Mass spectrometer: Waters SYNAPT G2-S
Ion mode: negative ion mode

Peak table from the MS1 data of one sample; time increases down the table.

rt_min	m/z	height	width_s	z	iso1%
0.92	688.831	1.2e3	5	-	-
0.92	840.779	1.1e3	6	-	-
0.92	756.820	8.3e2	5	-	-
0.92	554.857	7.0e2	6	-	-
0.92	306.920	5.2e2	8	-	-
0.95	174.956	3.2e3	4	-	-
0.95	242.943	1.5e3	5	-	-
0.95	310.930	8.0e2	4	-	-
0.95	238.930	7.1e2	8	-	-
0.95	419.994	3.6e2	7	-	-
0.97	222.983	4.0e2	4	-	-
0.97	278.001	3.4e2	6	-	-
0.99	206.002	5.3e2	5	-	-
0.99	79.958	4.3e2	12	-	-
1.02	369.041	7.7e2	11	-	-
1.02	271.004	6.0e2	5	-	-
1.02	275.070	5.5e2	6	-	-
1.02	306.064	5.1e2	8	-	-
1.02	295.041	5.1e2	6	-	-
1.02	243.880	4.5e2	5	-	-
1.02	203.019	4.1e2	14	-	-
1.02	152.023	3.5e2	5	-	-
1.02	192.989	3.5e2	13	-	-
1.04	319.077	7.0e2	11	-	-
1.04	146.983	4.9e2	10	-	-
1.05	260.057	2.9e3	8	-	-
1.05	247.044	2.7e3	8	-	-
1.05	258.042	1.4e3	4	-	-
1.05	313.148	7.4e2	3	-	-
1.05	263.009	3.4e2	8	-	-
1.07	302.136	2.8e3	3	-	-
1.07	275.032	2.2e3	4	-	-
1.07	359.164	1.7e3	4	-	-
1.07	270.026	1.4e3	3	-	-
1.07	300.036	1.4e3	3	-	-
1.07	324.117	1.1e3	5	-	-
1.07	185.994	1.0e3	5	-	-
1.07	270.977	9.5e2	5	-	-
1.07	297.069	6.9e2	4	-	-
1.07	216.051	5.5e2	7	-	-
1.07	187.109	4.6e2	6	-	-
1.07	282.028	4.4e2	12	-	-
1.07	362.047	4.0e2	4	-	-
1.07	369.044	3.8e2	10	-	-
1.09	341.036	2.7e3	6	-	-
1.09	247.045	1.5e3	7	-	-
1.09	299.067	1.3e3	6	-	-
1.09	239.066	1.2e3	9	-	-
1.09	133.015	1.2e3	12	-	-
1.09	320.044	7.1e2	5	-	-
1.09	289.019	4.1e2	5	-	-
1.11	309.046	2.2e3	6	-	-
1.11	322.058	1.9e3	4	-	-
1.11	298.022	1.5e3	7	-	-
1.11	208.984	1.1e3	6	-	-
1.11	189.040	6.7e2	4	-	-
1.11	188.056	4.4e2	5	-	-
1.11	498.048	3.8e2	5	-	-
1.11	366.050	3.6e2	6	-	-
1.13	398.045	2.7e3	5	1	17
1.13	354.081	2.0e3	5	1	23
1.13	240.995	1.2e3	8	-	-
1.13	308.983	1.1e3	4	-	-
1.13	353.008	7.6e2	8	-	-
1.13	173.009	5.7e2	11	-	-
1.13	382.048	5.1e2	11	-	-
1.13	304.074	4.5e2	9	-	-
1.15	304.102	1.7e3	6	-	-
1.15	394.071	4.8e2	4	-	-
1.17	134.047	1.1e3	6	-	-
1.17	301.120	6.7e2	18	-	-
1.17	274.038	4.6e2	17	-	-
1.17	292.988	3.8e2	4	-	-
1.17	269.149	3.5e2	13	-	-
1.19	243.062	3.1e3	5	1	18
1.19	200.056	7.8e2	9	-	-
1.19	243.104	7.7e2	20	-	-
1.19	226.016	5.5e2	5	-	-
1.19	283.139	4.3e2	22	-	-
1.19	115.004	4.0e2	13	-	-
1.20	215.055	6.2e2	7	-	-
1.20	237.038	5.2e2	9	-	-
1.22	327.063	8.9e2	7	-	-
1.22	395.113	7.3e2	6	-	-
1.22	310.025	6.3e2	5	-	-
1.22	303.008	5.2e2	8	-	-
1.22	406.009	5.1e2	6	-	-
1.22	469.117	4.3e2	9	-	-
1.22	318.060	3.9e2	6	-	-
1.22	470.123	3.6e2	8	-	-
1.22	259.019	3.4e2	8	-	-
1.24	427.085	2.9e3	4	1	18
1.24	238.025	2.0e3	5	-	-
1.24	270.035	1.8e3	7	-	-
1.24	119.050	1.6e3	8	-	-
1.24	355.124	1.5e3	8	-	-
1.24	401.129	1.4e3	6	1	22
1.24	331.091	1.3e3	8	-	-
1.24	257.089	1.3e3	4	-	-
1.24	421.076	1.2e3	4	-	-
1.24	423.112	1.1e3	7	-	-
1.24	306.095	1.0e3	8	-	-
1.24	508.200	8.3e2	8	-	-
1.24	590.118	8.0e2	3	-	-
1.24	558.180	7.9e2	4	-	-
1.24	338.023	7.4e2	7	-	-
1.24	300.025	7.3e2	7	-	-
1.24	240.022	7.3e2	5	-	-
1.24	473.089	6.7e2	4	-	-
1.24	491.098	6.6e2	7	1	43
1.24	125.047	6.1e2	6	-	-
1.24	576.188	6.1e2	7	-	-
1.24	445.156	5.8e2	6	-	-
1.24	433.064	5.5e2	6	-	-
1.24	399.094	5.4e2	3	-	-
1.24	391.100	5.2e2	6	-	-
1.24	93.035	5.0e2	9	-	-
1.24	72.009	4.8e2	5	-	-
1.24	580.160	4.5e2	3	-	-
1.24	626.165	4.0e2	4	-	-
1.24	463.098	3.8e2	5	-	-
1.24	548.187	3.8e2	6	-	-
1.24	362.022	3.7e2	10	-	-
1.25	486.219	2.1e3	7	1	29
1.25	554.205	1.2e3	5	-	-
1.25	639.294	9.4e2	6	-	-
1.25	411.087	8.5e2	19	-	-
1.25	288.108	7.7e2	17	-	-
1.25	349.107	7.6e2	7	-	-
1.25	518.155	6.0e2	9	-	-
1.25	496.174	5.4e2	10	-	-
1.25	707.281	5.4e2	5	-	-
1.25	233.086	4.9e2	8	-	-
1.25	263.097	4.9e2	6	-	-
1.25	480.203	4.6e2	6	-	-
1.25	671.233	4.2e2	6	-	-
1.25	413.084	3.9e2	8	-	-
1.27	224.023	1.3e3	8	-	-
1.27	548.253	8.0e2	13	-	-
1.27	147.067	7.3e2	9	-	-
1.27	395.177	6.4e2	13	-	-
1.27	661.276	5.8e2	7	-	-
1.27	257.114	4.8e2	19	-	-
1.27	570.167	3.5e2	9	-	-
1.27	622.188	3.4e2	10	-	-
1.29	283.127	3.6e3	5	-	-
1.29	281.111	1.7e3	16	-	-
1.29	130.051	1.3e3	5	-	-
1.29	463.164	6.0e2	9	-	-
1.29	304.071	5.1e2	25	-	-
1.29	655.256	3.7e2	9	-	-
1.29	88.041	3.4e2	8	-	-
1.32	274.035	6.0e2	10	-	-
1.32	425.102	5.5e2	19	-	-
1.32	257.119	5.3e2	14	-	-
1.32	457.152	5.2e2	9	-	-
1.32	240.870	4.6e2	28	-	-
1.32	299.136	4.5e2	22	-	-
1.32	963.450	4.2e2	5	-	-
1.32	701.328	4.1e2	7	-	-
1.32	271.127	3.8e2	18	-	-
1.32	389.161	3.8e2	14	-	-
1.33	230.012	7.1e2	25	-	-
1.33	494.198	7.0e2	12	-	-
1.35	277.083	1.1e3	25	-	-
1.35	378.076	4.8e2	11	-	-
1.35	616.240	4.7e2	22	-	-
1.35	531.152	4.1e2	19	-	-
1.35	329.156	3.7e2	7	-	-
1.37	250.046	9.4e2	21	-	-
1.37	634.184	8.4e2	20	-	-
1.37	514.181	7.3e2	21	-	-
1.37	335.105	6.4e2	16	-	-
1.37	647.273	4.7e2	20	-	-
1.37	324.019	3.8e2	15	-	-
1.37	794.281	3.5e2	4	-	-
1.39	414.126	3.4e2	15	-	-
1.40	256.116	3.4e3	13	-	-
1.40	476.092	1.3e3	6	1	45
1.40	103.040	8.1e2	5	-	-
1.40	488.129	7.5e2	12	-	-
1.40	351.078	7.0e2	21	-	-
1.40	477.178	5.1e2	4	-	-
1.40	429.092	4.8e2	22	-	-
1.40	409.191	4.4e2	9	-	-
1.40	171.028	3.8e2	16	-	-
1.40	250.036	3.7e2	29	-	-
1.40	562.268	3.6e2	9	-	-
1.40	234.872	3.3e2	59	-	-
1.42	640.201	1.5e3	20	-	-
1.42	298.127	8.2e2	22	-	-
1.42	276.017	7.6e2	29	-	-
1.42	374.975	5.9e2	16	-	-
1.42	425.095	4.7e2	20	-	-
1.42	493.087	3.3e2	23	-	-
1.44	446.195	3.4e3	20	1	20
1.44	131.091	2.7e3	23	-	-
1.44	361.106	2.4e3	21	1	33
1.44	498.209	1.9e3	20	1	23
1.44	651.285	1.5e3	13	-	-
